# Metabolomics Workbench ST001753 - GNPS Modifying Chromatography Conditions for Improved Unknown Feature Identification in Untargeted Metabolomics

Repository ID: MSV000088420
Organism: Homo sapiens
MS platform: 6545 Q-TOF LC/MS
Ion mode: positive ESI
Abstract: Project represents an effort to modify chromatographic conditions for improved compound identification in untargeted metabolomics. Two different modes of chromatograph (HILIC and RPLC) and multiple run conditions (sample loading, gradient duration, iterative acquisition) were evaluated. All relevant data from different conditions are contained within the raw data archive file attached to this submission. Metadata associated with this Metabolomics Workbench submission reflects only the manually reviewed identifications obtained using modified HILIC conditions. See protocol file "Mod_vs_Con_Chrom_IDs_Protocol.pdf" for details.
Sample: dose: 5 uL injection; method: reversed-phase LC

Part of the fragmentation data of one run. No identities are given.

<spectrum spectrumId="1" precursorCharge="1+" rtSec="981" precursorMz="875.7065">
<x>875.7059 184.0724 808.5839 807.5659 185.0766 836.6663 74.0973 835.6581 846.6346 779.5256 835.6856 813.5158 710.7019 847.6316</x>
<h>100 11 9 4 4 4 2 2 2 2 2 2 2 1</h>
</spectrum>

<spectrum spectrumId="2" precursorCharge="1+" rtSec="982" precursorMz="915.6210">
<x>847.6361 915.6138 848.6398 869.5934 311.2507 324.9931 788.5607 880.7383 860.5886 226.9446 339.1924 847.7646 898.4382</x>
<h>100 15 13 11 7 5 5 3 3 3 3 3 3</h>
</spectrum>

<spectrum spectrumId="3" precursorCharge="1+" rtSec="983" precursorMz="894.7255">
<x>894.7208 836.6607 751.5324 171.1123 877.7361 810.6492 727.7130 573.4861 711.5551 849.6100 835.6459 574.4933 836.6035 206.0558</x>
<h>100 13 8 7 7 7 6 6 5 5 5 5 5 5</h>
</spectrum>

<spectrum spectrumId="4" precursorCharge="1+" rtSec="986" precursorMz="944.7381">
<x>944.7365 46.0650 809.6503 343.2235 599.5028 343.3087 852.5469 635.1301 877.6451 601.5199 847.6372 876.6508 876.5629 835.6539</x>
<h>100 13 7 6 6 5 4 4 4 3 3 3 3 2</h>
</spectrum>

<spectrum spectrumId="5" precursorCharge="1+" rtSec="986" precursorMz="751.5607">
<x>751.5592 46.0658 617.6879 370.3560 371.3592 590.0907 366.2103 369.3499 599.6539 383.2125 604.5322 600.9680 461.8167 670.5541</x>
<h>100 15 12 9 8 7 6 6 6 6 4 4 3 3</h>
</spectrum>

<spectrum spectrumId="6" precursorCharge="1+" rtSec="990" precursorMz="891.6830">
<x>823.6649 891.6826 824.6616 764.5979 133.9278 809.6515 836.4478 823.9953 228.9529 764.5540 554.1032 810.6422 868.1260 882.3058</x>
<h>100 72 37 12 12 12 11 10 9 9 8 6 6 6</h>
</spectrum>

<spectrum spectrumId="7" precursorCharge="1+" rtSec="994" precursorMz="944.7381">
<x>944.7364 226.9525 835.6608 201.1633 836.6674 648.3282 57.0699 639.2344 921.5657 808.5705 599.5115 876.6468 853.6315 922.0484</x>
<h>100 11 6 6 5 4 4 4 4 3 3 3 3 3</h>
</spectrum>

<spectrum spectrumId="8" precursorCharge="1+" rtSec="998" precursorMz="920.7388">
<x>920.7351 852.6849 603.4908 836.6608 638.4843 764.9861 86.0944 872.6721 362.9224 912.0773 802.8593 133.0998 46.0663 835.6673</x>
<h>100 8 8 7 7 5 5 4 4 3 3 3 3 3</h>
</spectrum>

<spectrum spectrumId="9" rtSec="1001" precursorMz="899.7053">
<x>899.7073 46.0655 184.0726 324.9952 832.5735 831.5750 835.6631 694.6154 811.6124 831.2086 813.6716 643.4595 764.5323 853.5508</x>
<h>100 28 14 12 10 6 4 4 4 4 3 3 3 2</h>
</spectrum>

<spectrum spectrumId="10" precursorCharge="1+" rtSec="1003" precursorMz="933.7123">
<x>933.7100 430.9103 888.6016 787.6293 712.7169 865.6436 619.5101 869.8657 711.5629 226.9497 307.1696 606.4711 865.6735 286.9875</x>
<h>100 9 9 8 7 7 6 6 6 5 5 5 5 5</h>
</spectrum>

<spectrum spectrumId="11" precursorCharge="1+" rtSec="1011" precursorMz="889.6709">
<x>889.6624 629.5460 854.7212 715.5732 821.6544 810.5742 628.5419 753.1578 882.5875 466.1669 578.5095 598.4904 488.8625 660.5245</x>
<h>100 20 12 11 9 9 8 8 7 7 7 7 6 5</h>
</spectrum>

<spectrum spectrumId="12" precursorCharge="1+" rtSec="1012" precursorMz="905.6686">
<x>837.6779 838.6767 628.5363 778.6031 836.6722 104.1064 621.3636 841.0034 627.5217 670.6018 823.6600 635.1906 845.9890 226.9453</x>
<h>100 21 21 13 9 9 8 8 6 5 5 5 5 4</h>
</spectrum>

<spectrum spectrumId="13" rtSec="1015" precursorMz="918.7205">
<x>918.7194 850.6795 296.0191 851.6840 199.1300 590.2183 560.1179 566.8788 161.1258 765.5895 855.7550 506.8300 747.4845 821.6482</x>
<h>100 39 17 11 10 9 8 6 6 6 5 5 5 5</h>
</spectrum>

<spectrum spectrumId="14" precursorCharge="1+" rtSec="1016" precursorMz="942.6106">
<x>896.6031 897.6091 862.5793 623.7325 174.9217 693.9213 898.6529 807.6299 898.7292 879.7386 910.2515 312.2392 823.6154 662.5739</x>
<h>100 29 11 10 8 7 7 7 7 6 6 6 6 6</h>
</spectrum>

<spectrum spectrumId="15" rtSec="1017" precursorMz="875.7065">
<x>875.7062 184.0727 808.5778 83.0831 595.4659 60.0544 467.8967 807.5513</x>
<h>100 72 7 3 3 3 2 2</h>
</spectrum>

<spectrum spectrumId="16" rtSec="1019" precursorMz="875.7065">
<x>875.7081 184.0727 808.5828 147.9837 548.4724 807.5598 603.8117 816.5892 187.1314 850.6989 692.5902 602.5007 86.0955</x>
<h>100 43 9 2 2 2 2 2 1 1 1 1 1</h>
</spectrum>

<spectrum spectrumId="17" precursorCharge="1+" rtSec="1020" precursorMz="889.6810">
<x>889.6896 629.5517 342.3041 632.6567 184.0721 88.1127 855.7416 630.5414 628.5385 822.6283 116.1045 591.5079 854.7252 871.6608</x>
<h>100 22 17 11 10 10 9 9 7 7 6 5 5 5</h>
</spectrum>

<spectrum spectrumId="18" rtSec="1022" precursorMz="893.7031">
<x>893.7111 825.6743 766.6004 826.6619 184.0706 613.4822 277.2097 812.7122 843.6858 152.1143 823.6568 575.4974 175.0914 877.7192</x>
<h>100 43 9 7 6 5 5 4 4 4 3 3 3 3</h>
</spectrum>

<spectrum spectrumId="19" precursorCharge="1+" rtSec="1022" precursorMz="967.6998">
<x>899.6694 109.1012 900.6641 97.1024 890.6555 921.5942 898.6536 226.9522 716.6142 840.5877 922.5737 890.1014 905.7411 756.7488</x>
<h>100 14 14 13 12 11 9 9 8 7 7 7 7 7</h>
</spectrum>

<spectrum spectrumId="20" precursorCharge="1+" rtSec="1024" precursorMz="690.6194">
<x>184.0723 486.9772 530.2482 46.0646 594.7525 301.2139 632.3547 655.5709 593.1662 418.8308 391.3254 486.8662 662.5260 204.1860</x>
<h>100 71 45 41 36 32 22 18 17 16 14 12 11 9</h>
</spectrum>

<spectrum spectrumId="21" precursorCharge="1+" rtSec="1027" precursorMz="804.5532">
<x>804.5452 186.0779 184.0712 423.8374 185.0784 745.4838 559.4381 777.4442 146.9801 781.0651 755.0319 725.5988 502.2001 732.0099</x>
<h>100 18 16 12 10 10 9 9 8 8 7 7 7 7</h>
</spectrum>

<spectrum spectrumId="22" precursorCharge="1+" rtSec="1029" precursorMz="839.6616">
<x>839.6573 509.3982 580.5314 226.9518 784.1436 80.9465 780.6060 162.9543 655.6157 566.8863 184.0673 732.7789 297.0793 757.9902</x>
<h>100 7 6 6 6 4 4 4 4 4 4 4 3 3</h>
</spectrum>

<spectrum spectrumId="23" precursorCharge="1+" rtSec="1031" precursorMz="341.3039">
<x>58.0739 298.0157 205.7997 203.8043 309.7919 81.0674 210.0421 207.9310 166.8693 258.2994 180.9000 57.0678 225.9144 201.1814</x>
<h>100 71 71 65 53 45 40 32 29 27 27 22 22 21</h>
</spectrum>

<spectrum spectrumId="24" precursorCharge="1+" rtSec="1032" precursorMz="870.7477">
<x>573.4874 575.4943 853.7265 599.5037 585.4804 185.0771 601.5244 226.9497 312.2593 261.2180 385.8651 55.0537 339.2777 133.1003</x>
<h>100 51 40 36 35 35 28 27 27 27 27 25 22 21</h>
</spectrum>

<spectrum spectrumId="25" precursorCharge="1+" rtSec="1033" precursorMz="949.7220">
<x>949.7169 81.0699 550.4930 764.6084 158.9661 931.2382 874.6548 813.5026 624.4969 156.1447 825.7297 899.6640 623.4890 904.5259</x>
<h>100 12 10 10 9 9 6 5 3 3 3 3 2 2</h>
</spectrum>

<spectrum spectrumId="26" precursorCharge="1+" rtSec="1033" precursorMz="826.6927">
<x>826.6921 184.0725 128.1038 109.1001 90.9761 232.1605 98.1028 80.9466 781.1124 575.4954 758.5143 680.7014 808.5752 671.9154</x>
<h>100 19 8 5 5 4 4 3 2 2 2 2 2 2</h>
</spectrum>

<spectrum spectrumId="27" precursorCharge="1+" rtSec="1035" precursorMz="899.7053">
<x>899.6971 46.0654 832.5826 342.7413 831.5662 831.5963 47.0711 840.6005 841.5760 559.7235 587.0355 612.8419 327.2238 716.5882</x>
<h>100 16 10 9 6 5 5 4 4 4 4 3 3 3</h>
</spectrum>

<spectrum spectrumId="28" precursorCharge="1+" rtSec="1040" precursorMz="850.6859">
<x>850.6886 782.5599 184.0715 791.6116 783.5594 667.6060 226.9508 464.9160 714.8109 724.4902 781.4893 594.4625 314.0816 597.4769</x>
<h>100 27 13 7 5 4 4 3 3 3 2 2 2 2</h>
</spectrum>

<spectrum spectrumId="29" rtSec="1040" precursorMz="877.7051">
<x>877.7072 809.5850 184.0709 809.6451 185.0772 810.6555 810.5864 605.7674 476.3591 718.8646 832.6096 599.8552 734.3167 621.4645</x>
<h>100 21 20 20 7 5 4 4 4 4 3 3 3 3</h>
</spectrum>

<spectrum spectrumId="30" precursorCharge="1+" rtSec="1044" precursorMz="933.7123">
<x>933.7120 603.5321 226.9512 493.3869 627.5414 870.5541 615.5000 534.2594 616.6006 616.4884 899.7612 397.2669 335.2180 865.6945</x>
<h>100 7 5 5 4 3 2 2 2 2 2 2 2 2</h>
</spectrum>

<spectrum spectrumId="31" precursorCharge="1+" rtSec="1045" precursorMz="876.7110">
<x>876.7092 808.5801 184.0724 74.0970 809.5829 809.6455 749.5094 177.1124 780.6509 226.9505 620.4822 839.6405 175.1340 552.6170</x>
<h>100 12 12 5 4 2 2 2 2 2 2 2 1 1</h>
</spectrum>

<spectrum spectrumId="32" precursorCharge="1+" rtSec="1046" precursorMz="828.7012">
<x>184.0731 828.6981 226.9424 185.0779 646.4886 769.4739 368.1329 624.7263 624.8492 810.6762 624.0829 645.4799 692.9128 488.8546</x>
<h>100 88 14 14 13 10 9 5 5 4 4 4 4 4</h>
</spectrum>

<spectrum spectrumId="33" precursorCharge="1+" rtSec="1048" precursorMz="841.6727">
<x>841.6638 184.0729 619.8705 597.4969 90.9764 233.1853 694.8391 569.4556 64.9763 823.6722 687.5544 823.4230 737.1837 808.5522</x>
<h>100 47 17 13 10 10 9 7 7 5 5 5 4 4</h>
</spectrum>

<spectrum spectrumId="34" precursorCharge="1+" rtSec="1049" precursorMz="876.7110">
<x>876.7117 808.5850 184.0714 74.0961 749.5028 598.4837 809.5827 250.0053 849.6611 809.6425 125.0948 749.8745 620.4597 853.0782</x>
<h>100 14 7 3 3 2 2 2 2 1 1 1 1 1</h>
</spectrum>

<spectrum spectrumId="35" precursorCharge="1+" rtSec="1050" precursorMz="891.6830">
<x>891.6869 823.6691 245.1501 261.2209 824.6547 778.6055 226.9507 856.7438 137.1311 407.2983 574.4819 632.5605 578.5161 842.6478</x>
<h>100 11 9 8 8 5 5 5 4 4 4 4 3 3</h>
</spectrum>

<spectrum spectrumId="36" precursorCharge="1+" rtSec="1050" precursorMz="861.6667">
<x>861.6609 283.0130 539.3259 362.9300 196.0342 46.0664 726.5632 667.3077 785.1365 226.9465 601.5178 564.4969 589.8336 836.5239</x>
<h>100 15 7 7 7 6 6 5 4 4 4 4 4 3</h>
</spectrum>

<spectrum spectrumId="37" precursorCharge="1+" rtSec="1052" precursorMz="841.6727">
<x>841.6700 184.0717 818.4916 111.1167 226.9456 823.6917 349.0113 279.2090 637.8176 234.1915 808.5760 163.0466 809.5656 658.6028</x>
<h>100 14 7 7 6 5 4 4 4 4 3 3 3 3</h>
</spectrum>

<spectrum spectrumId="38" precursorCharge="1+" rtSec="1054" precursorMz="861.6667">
<x>861.6611 794.5557 64.9760 111.1158 839.6730 430.9164 747.7693 575.5148 678.9542 726.2341 520.5000 562.4457 363.3724 701.1057</x>
<h>100 17 12 12 10 8 7 5 5 5 4 4 4 3</h>
</spectrum>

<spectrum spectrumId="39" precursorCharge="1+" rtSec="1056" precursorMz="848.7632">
<x>46.0653 780.5477 848.7727 781.5514 47.0681 261.2182 545.3627 721.4760 781.6177 597.4858 793.5285 545.4437 226.9495 685.4295</x>
<h>100 64 30 18 16 13 11 10 9 8 8 6 5 5</h>
</spectrum>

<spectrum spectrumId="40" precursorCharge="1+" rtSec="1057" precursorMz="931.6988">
<x>931.6948 286.9914 863.7008 634.4938 226.9491 476.2566 81.0314 874.1463 362.9324 653.5342 874.1083 782.7369 280.9933 712.9318</x>
<h>100 16 15 13 11 11 10 8 8 7 6 6 6 6</h>
</spectrum>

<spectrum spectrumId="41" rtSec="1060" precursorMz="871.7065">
<x>837.6807 838.6796 574.4883 576.5073 854.7378 778.6024 779.6083 573.4905 598.4890 597.4835 785.6524 836.7170 57.0697 839.6826</x>
<h>100 45 8 6 5 5 4 4 4 4 4 4 4 4</h>
</spectrum>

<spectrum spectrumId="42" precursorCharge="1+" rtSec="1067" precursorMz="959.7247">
<x>959.7285 763.4302 952.1028 914.4629 831.5851 604.5222 941.1407 867.6093 824.6636 781.6160 838.6716 737.4019 677.4509 760.5852</x>
<h>100 12 11 10 9 9 8 7 7 7 5 5 4 4</h>
</spectrum>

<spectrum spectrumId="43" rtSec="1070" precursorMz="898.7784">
<x>46.0656 898.7747 100.1105 839.5933 830.5566 852.8382 656.6061 753.5729 656.7916 740.6688 616.5055</x>
<h>100 38 13 7 6 4 4 3 3 3 3</h>
</spectrum>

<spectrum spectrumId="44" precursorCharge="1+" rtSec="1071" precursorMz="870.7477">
<x>573.4822 870.7489 597.4891 575.5015 261.2195 853.7272 598.4893 313.2712 576.5094 259.2051 666.8356 547.4666 318.2501 600.5064</x>
<h>100 86 80 70 42 26 24 20 20 13 12 12 11 10</h>
</spectrum>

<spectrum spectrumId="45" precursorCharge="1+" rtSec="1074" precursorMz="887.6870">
<x>627.5367 46.0649 342.3093 362.9305 628.5440 325.9991 283.0185 583.3201 576.5003 95.0480 439.2717 752.7483 213.1610 819.5944</x>
<h>100 70 43 31 28 22 22 19 15 14 13 11 11 11</h>
</spectrum>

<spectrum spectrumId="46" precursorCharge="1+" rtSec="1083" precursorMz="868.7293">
<x>868.7232 184.0706 575.4836 544.3997 356.9786 851.6938 149.1351 205.1017 173.1307 805.5481 572.4637 337.9314 516.8638 226.9504</x>
<h>100 54 27 26 25 24 24 18 17 17 15 15 14 14</h>
</spectrum>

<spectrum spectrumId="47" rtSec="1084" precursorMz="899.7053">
<x>899.7068 46.0652 841.6080 843.4058 728.5886 521.4146 390.8695 599.4948 47.0701 325.9992 839.6027 871.3858 571.4747 146.9845</x>
<h>100 39 22 6 5 4 4 4 4 4 4 4 3 3</h>
</spectrum>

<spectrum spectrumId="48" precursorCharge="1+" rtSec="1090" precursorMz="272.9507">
<x>164.8727 120.8823 184.8628 166.9252 168.8688 196.9333 121.8851 165.8702 194.8838 181.9121 166.8846 212.8541 166.8679 182.9182</x>
<h>100 17 12 12 11 8 7 6 5 5 5 5 4 4</h>
</spectrum>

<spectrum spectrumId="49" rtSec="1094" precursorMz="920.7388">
<x>920.7354 852.6979 599.5037 305.0062 64.9785 226.9466 175.1085 530.8605 660.5600 600.5040 830.4779 263.2279 603.5377 918.6017</x>
<h>100 71 25 10 9 8 8 7 7 7 7 6 6 6</h>
</spectrum>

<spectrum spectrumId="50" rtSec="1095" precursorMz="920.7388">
<x>920.7379 852.6948 337.2667 599.4982 100.1122 853.6866 781.6388 436.3815 221.1579 597.4807 623.5034 903.7313 852.6043 855.2958</x>
<h>100 50 18 13 8 8 7 6 6 5 5 5 5 4</h>
</spectrum>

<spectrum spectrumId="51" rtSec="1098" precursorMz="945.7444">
<x>945.7471 877.6693 882.7644 762.6238 787.0283 692.8189 338.2742 46.0645 623.4914 873.1518 882.5118 731.6923 876.6766 368.1146</x>
<h>100 16 13 8 7 6 6 5 5 5 4 4 3 3</h>
</spectrum>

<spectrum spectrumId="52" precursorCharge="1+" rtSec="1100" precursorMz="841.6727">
<x>841.6755 184.0726 715.7707 823.6751 59.0489 376.9151 552.8256 751.7914 723.6414 637.8328 767.7001 406.3322 839.6678 517.7488</x>
<h>100 42 7 6 5 3 3 3 3 3 3 2 2 2</h>
</spectrum>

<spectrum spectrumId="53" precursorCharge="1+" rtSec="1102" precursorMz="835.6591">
<x>835.6576 184.0703 600.5064 605.4761 283.0502 544.4392 802.0057 113.0589 699.6844 817.6826 523.7811 46.0654 591.6894 521.4571</x>
<h>100 14 14 11 11 11 8 7 7 7 7 7 5 5</h>
</spectrum>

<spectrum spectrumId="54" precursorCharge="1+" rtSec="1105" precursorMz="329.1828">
<x>329.1844 98.9843 250.8723 257.1362 156.0148 81.0706 88.9755 297.8252 111.0155 258.1858 237.8916 241.1586 181.9006 269.8851</x>
<h>100 87 16 16 15 14 14 12 12 10 10 8 8 8</h>
</spectrum>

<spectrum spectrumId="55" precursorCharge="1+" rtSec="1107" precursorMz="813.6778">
<x>184.0722 813.6796 714.0585 185.0733 387.9874 156.9884 669.5318 627.5397 777.0472 609.6423 494.4215 616.9628 591.6429 540.8641</x>
<h>100 62 14 13 10 8 7 7 7 7 6 6 5 4</h>
</spectrum>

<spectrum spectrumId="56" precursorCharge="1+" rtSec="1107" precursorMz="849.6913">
<x>849.6915 46.0654 781.5514 646.8057 782.5649 283.0121 99.0774 837.9511 790.6111 495.2018 722.4816 226.9506 656.8392 780.5555</x>
<h>100 61 30 16 10 8 8 7 6 6 6 6 5 5</h>
</spectrum>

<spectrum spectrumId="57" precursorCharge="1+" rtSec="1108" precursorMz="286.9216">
<x>164.8724 180.9039 210.9136 51.9399 120.8829 178.8864 112.9667 164.9059 194.8826 180.8648 165.8738 168.8669 148.8791 210.8771</x>
<h>100 34 32 17 13 13 13 11 11 11 11 10 9 8</h>
</spectrum>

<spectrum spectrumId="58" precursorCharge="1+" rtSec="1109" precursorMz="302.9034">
<x>196.8800 226.8938 166.8731 126.9465 274.1425 135.1150 194.8923 150.8752 91.0476 199.8685 224.8804 198.9005 173.8783 228.8950</x>
<h>100 83 69 66 63 57 53 46 41 41 41 37 35 35</h>
</spectrum>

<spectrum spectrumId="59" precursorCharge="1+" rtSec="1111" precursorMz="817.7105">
<x>184.0730 817.7095 523.4717 521.4554 124.9998 60.0806 226.9509 547.4658 548.4751 261.2235 216.9181</x>
<h>100 42 8 7 5 4 4 4 3 3 3</h>
</spectrum>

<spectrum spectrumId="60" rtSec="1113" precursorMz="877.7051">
<x>877.7025 629.5400 809.5829 184.0717 505.3853 810.5762 831.4236 620.4754 74.0950 810.4672 226.9493 572.8226 525.4283 525.5327</x>
<h>100 16 14 13 10 8 8 7 6 5 5 4 4 4</h>
</spectrum>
